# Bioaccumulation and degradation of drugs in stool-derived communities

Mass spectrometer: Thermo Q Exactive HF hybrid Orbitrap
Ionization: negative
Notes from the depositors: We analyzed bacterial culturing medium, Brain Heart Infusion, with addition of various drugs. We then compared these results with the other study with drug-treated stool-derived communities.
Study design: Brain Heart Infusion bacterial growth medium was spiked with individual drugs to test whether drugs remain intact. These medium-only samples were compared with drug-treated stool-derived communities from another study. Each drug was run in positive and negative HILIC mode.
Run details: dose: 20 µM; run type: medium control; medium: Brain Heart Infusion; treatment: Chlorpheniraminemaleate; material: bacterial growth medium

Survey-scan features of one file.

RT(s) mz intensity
172 533.136 2.3e5
172 358.173 2.2e5
172 311.038 2.1e5
172 441.034 1.8e5
172 475.131 1.6e5
172 416.252 1.4e5
172 304.145 1.4e5
172 218.030 1.3e5
172 254.034 1.3e5
172 490.216 1.3e5
173 403.184 1.4e6
173 524.248 1.4e6
173 190.968 1.3e6
173 558.216 8.3e5
173 354.178 7.6e5
173 167.997 3.1e5
173 396.189 2.5e5
173 447.173 2.2e5
173 373.221 1.8e5
173 557.258 1.5e5
173 320.146 1.4e5
173 547.200 9.8e5
173 433.194 7.7e5
173 304.115 5.8e5
173 329.147 3.9e5
173 419.179 3.4e5
173 276.139 3.1e5
173 543.690 3.0e5
173 587.268 2.7e5
173 375.152 2.3e5
173 323.029 7.5e5
173 253.131 7.1e5
173 473.091 5.6e5
173 178.072 4.5e5
173 488.200 4.2e5
173 460.205 4.2e5
173 544.226 4.1e5
173 343.162 3.0e5
173 487.216 2.4e5
173 348.141 2.3e5
173 422.178 1.9e5
173 253.056 1.4e5
173 489.184 1.2e5
174 161.056 9.1e5
174 115.003 9.0e5
174 246.109 6.4e5
174 114.019 4.2e5
174 185.056 3.8e5
174 133.027 3.5e5
174 677.339 3.2e5
174 206.067 2.7e5
174 236.023 2.5e5
174 85.028 2.5e5
174 405.071 2.4e5
174 218.067 2.2e5
174 71.013 1.8e5
174 329.194 1.6e5
174 232.083 1.3e5
174 415.124 3.5e5
174 371.157 3.1e5
174 301.044 2.4e5
174 543.243 2.3e5
174 336.168 2.2e5
174 420.235 1.9e5
174 400.232 1.3e5
175 483.294 1.0e6
175 202.083 6.1e5
175 158.925 5.5e5
175 197.894 4.2e5
175 257.126 3.9e5
175 178.884 3.7e5
175 204.015 2.6e5
175 112.936 2.4e5
175 198.991 1.9e5
175 310.152 1.9e5
175 355.103 1.8e5
175 443.191 1.7e5
175 322.045 1.3e6
175 196.950 1.2e6
175 342.143 8.1e5
175 294.928 6.8e5
175 303.131 6.7e5
175 308.162 5.2e5
175 257.114 5.1e5
175 443.632 4.8e5
175 164.956 4.6e5
175 264.146 4.3e5
175 420.022 4.0e5
175 581.271 3.9e5
175 559.238 3.8e5
175 178.940 3.6e5
175 187.941 3.5e5
175 210.962 3.4e5
175 412.113 3.1e5
175 376.136 3.0e5
175 216.928 2.5e5
175 97.237 2.5e5
175 412.883 2.5e5
175 96.701 2.3e5
175 314.905 2.0e5
175 332.110 1.8e5
176 460.028 6.4e5
176 300.049 6.1e5
176 199.001 2.9e5
176 331.055 2.3e5
176 364.065 1.8e5
176 203.019 1.6e5
176 479.145 1.4e5
176 191.975 1.4e5
176 274.105 1.0e6
176 369.058 9.8e5
176 383.059 6.4e5
176 433.157 5.0e5
176 423.163 4.0e5
176 297.083 2.5e5
176 248.078 2.1e5
176 330.071 2.0e5
177 444.246 6.2e5
177 673.270 5.9e5
177 328.174 5.8e5
177 543.170 5.6e5
177 268.055 5.3e5
177 173.745 2.1e5
177 172.466 1.8e5
177 188.067 1.3e6
177 246.073 1.2e6
177 445.193 1.1e6
177 308.099 1.1e6
177 259.105 1.1e6
177 156.077 1.0e6
177 309.132 9.8e5
177 266.088 7.9e5
177 180.148 7.5e5
177 567.334 7.2e5
177 619.305 6.5e5
177 155.059 5.9e5
177 93.045 4.5e5
177 236.077 4.2e5
177 362.121 4.2e5
177 420.174 3.7e5
177 301.188 3.5e5
177 430.230 3.2e5
177 307.115 2.5e5
177 531.279 2.5e5
177 262.104 2.4e5
177 110.071 2.4e5
177 673.317 2.3e5
177 351.141 2.3e5
177 293.099 2.2e5
177 251.115 2.2e5
177 375.152 2.0e5
177 432.174 1.8e5
177 386.241 1.7e5
177 137.035 1.7e5
178 373.209 1.4e6
178 242.151 9.2e5
178 292.115 9.0e5
178 345.214 7.8e5
178 195.051 6.8e5
178 472.205 6.0e5
178 190.072 6.0e5
178 289.115 5.7e5
178 280.104 5.5e5
178 239.115 5.4e5
178 505.179 4.8e5
178 376.102 4.0e5
178 331.126 3.8e5
178 372.225 3.8e5
178 61.987 3.1e5
178 250.093 3.0e5
178 387.152 3.0e5
178 367.136 3.0e5
178 379.136 2.6e5
178 474.257 2.5e5
178 326.147 2.5e5
178 108.056 2.2e5
178 420.235 2.1e5
178 402.236 2.0e5
178 455.262 1.8e5
178 132.923 1.8e5
178 367.174 1.6e5
178 423.664 1.6e5
178 459.258 1.5e5
178 531.206 1.4e5
178 473.273 1.4e5
178 71.013 1.4e5
178 501.268 1.3e5
178 439.195 1.2e5
178 260.089 1.4e6
178 243.062 1.1e6
178 116.928 9.8e5
178 211.083 9.3e5
178 215.067 9.0e5
178 68.995 8.5e5
178 171.041 8.3e5
178 388.147 7.8e5
178 100.933 7.6e5
178 287.173 7.4e5
178 162.040 5.8e5
178 290.099 5.7e5
178 320.110 5.4e5
178 325.162 5.1e5
178 153.148 4.6e5
178 189.051 4.3e5
178 358.210 4.1e5
178 492.294 4.1e5
178 361.137 3.8e5
178 460.242 3.3e5
178 382.173 2.9e5
178 146.095 2.7e5
178 276.084 2.5e5
178 444.174 2.3e5
178 305.018 2.2e5
178 340.163 2.2e5
178 388.220 2.0e5
178 206.067 2.0e5
178 349.136 1.9e5
178 498.232 1.9e5
178 357.104 1.8e5
178 432.247 1.8e5
178 296.136 1.8e5
178 391.148 1.7e5
178 416.215 1.7e5
178 425.180 1.5e5
178 460.224 5.2e5
178 337.125 5.1e5
178 406.220 4.6e5
178 359.194 3.5e5
178 245.089 3.4e5
178 365.120 2.8e5
178 248.089 2.3e5
178 390.116 2.1e5
178 485.200 1.9e5
178 814.794 1.8e5
178 445.246 1.7e5
178 479.200 1.5e5
178 135.029 1.5e5
178 378.152 1.2e5
179 283.105 1.4e6
179 244.141 1.3e6
179 133.013 1.1e6
179 348.105 6.4e5
179 497.102 4.1e5
179 317.183 2.5e5
179 318.094 2.5e5
179 395.131 2.2e5
179 403.147 1.4e5
179 314.112 1.3e5
179 217.083 1.2e5
179 282.121 1.1e6
179 491.163 1.0e6
179 245.125 9.0e5
179 519.158 3.6e5
179 462.185 3.2e5
179 317.110 3.1e5
179 242.078 2.9e5
179 316.115 2.5e5
179 306.094 1.9e5
179 171.006 1.4e5
179 312.132 1.4e5
179 417.103 1.3e5
180 294.083 1.0e6
180 274.152 6.4e5
180 229.046 3.4e5
180 532.238 2.8e5
180 490.179 2.1e5
180 681.178 1.9e5
180 520.750 1.5e5
180 540.172 1.4e5
180 191.003 1.4e5
180 422.088 1.4e5
180 201.051 5.8e5
180 345.178 4.5e5
180 191.030 3.2e5
180 404.142 3.2e5
180 224.067 3.1e5
180 217.119 2.9e5
180 660.809 2.2e5
180 704.238 1.7e5
180 336.042 1.7e5
180 414.284 1.5e5
181 230.126 6.3e5
181 317.147 4.0e5
181 374.132 3.2e5
181 304.526 2.0e5
181 610.060 1.5e5
181 386.277 1.4e5
181 302.147 6.8e5
181 335.157 6.3e5
181 324.529 4.7e5
181 268.105 3.8e5
181 521.739 2.5e5
181 652.343 2.4e5
181 303.167 2.4e5
181 161.093 2.3e5
181 361.045 2.1e5
181 359.169 2.0e5
181 513.124 1.9e5
181 228.062 1.6e5
181 301.163 6.7e5
181 269.089 6.6e5
181 115.920 6.4e5
181 273.157 5.6e5
181 203.103 3.8e5
181 87.008 3.6e5
181 191.011 2.6e5
181 477.148 1.6e5
181 569.684 1.6e5
181 191.005 1.4e5
181 616.295 1.3e5
181 487.210 1.3e5
181 620.218 1.3e5
182 549.217 1.4e6
182 260.137 5.6e5
182 288.131 4.5e5
182 395.241 4.3e5
182 370.137 1.6e5
182 403.183 1.2e5
182 402.200 8.2e5
182 333.059 8.1e5
182 259.141 7.7e5
182 589.279 3.7e5
182 191.009 3.3e5
182 184.001 2.6e5
182 287.147 2.5e5
182 191.032 1.8e5
182 333.178 1.7e5
182 405.127 1.6e5
182 352.108 1.5e5
182 854.778 1.4e5
183 621.201 5.9e5
183 190.973 5.7e5
183 515.320 4.8e5
183 361.173 3.7e5
183 564.180 2.0e5
183 360.189 2.0e5
183 319.037 1.4e5
183 354.061 1.3e5
183 307.151 1.4e6
183 549.180 5.4e5
183 578.689 4.6e5
183 89.023 4.3e5
183 388.184 3.1e5
183 389.168 2.6e5
183 492.159 2.1e5
183 606.075 1.6e5
183 458.078 1.5e5
184 100.933 5.6e5
184 347.157 4.9e5
184 324.037 3.8e5
184 144.923 3.6e5
184 375.152 2.1e5
184 338.067 1.8e5
184 649.083 1.2e5
184 116.071 1.2e6
184 113.936 6.9e5
184 115.920 6.8e5
184 344.040 3.3e5
184 195.859 1.8e5
184 628.071 1.3e5
184 210.904 9.7e5
184 79.956 1.5e5
185 196.923 1.1e6
185 158.978 1.0e6
185 282.157 5.7e5
185 100.933 5.3e5
185 288.987 4.4e5
185 97.959 3.8e5
185 196.885 3.2e5
185 216.909 2.9e5
185 190.968 2.8e5
185 174.937 1.2e5
185 164.934 1.2e5
185 191.069 6.9e5
185 421.076 3.6e5
185 356.990 2.9e5
186 118.050 6.2e5
186 259.023 6.1e5
186 350.103 5.0e5
186 273.193 4.3e5
186 301.199 2.7e5
187 618.672 2.7e5
187 457.538 2.1e5
187 489.055 1.4e5
187 530.295 1.8e5
187 477.541 2.2e5
188 116.928 7.0e5
188 133.013 5.9e5
189 477.050 2.9e5
189 111.008 1.3e6
189 497.053 2.1e5
190 146.938 7.3e5
190 496.562 1.2e5
190 89.024 4.8e5
190 87.008 3.4e5
190 88.040 2.8e5
190 121.029 2.6e5
191 116.071 1.2e6
191 191.066 6.3e5
191 190.969 6.1e5
